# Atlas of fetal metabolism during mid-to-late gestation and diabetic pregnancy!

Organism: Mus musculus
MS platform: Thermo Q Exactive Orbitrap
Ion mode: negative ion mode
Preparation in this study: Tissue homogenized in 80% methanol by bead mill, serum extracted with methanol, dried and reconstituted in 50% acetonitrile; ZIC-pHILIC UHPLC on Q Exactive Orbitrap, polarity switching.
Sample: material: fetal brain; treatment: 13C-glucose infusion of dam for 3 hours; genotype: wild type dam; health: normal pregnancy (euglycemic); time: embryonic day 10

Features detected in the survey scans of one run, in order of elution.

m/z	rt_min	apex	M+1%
220.935	13.21	6.6e4	-
320.895	13.21	3.7e4	-
158.975	13.21	2.4e4	-
259.920	13.21	1.5e4	-
316.911	13.21	1.4e4	-
156.939	13.21	1.4e4	-
319.898	13.21	1.1e4	-
337.898	13.27	1.3e4	-
420.854	13.27	9.6e3	-
265.147	13.27	8.1e3	-
182.943	13.33	1.2e4	-
280.904	13.39	2.6e4	-
266.010	13.39	9.3e3	-
247.930	13.39	7.8e3	-
182.991	13.45	8.3e4	-
184.987	13.45	2.9e4	-
236.921	13.45	9.6e3	-
166.077	13.45	9.3e3	-
268.071	13.51	2.6e4	-
258.891	13.51	1.4e4	-
398.872	13.51	1.2e4	-
338.894	13.51	1.2e4	-
122.023	13.51	9.4e3	-
198.966	13.51	8.3e3	-
148.961	13.57	3.2e4	-
225.003	13.57	3.1e4	-
132.983	13.57	2.5e4	-
184.937	13.57	1.5e4	-
241.994	13.63	1.3e4	-
94.955	13.68	1.1e4	-
182.935	13.74	9.7e4	-
83.993	13.74	1.0e4	-
199.097	13.74	8.8e3	-
432.898	13.74	8.0e3	-
260.873	13.81	1.5e5	-
282.855	13.81	4.1e4	-
378.843	13.81	2.0e4	-
300.853	13.81	1.9e4	-
276.847	13.81	1.6e4	-
278.871	13.81	1.5e4	-
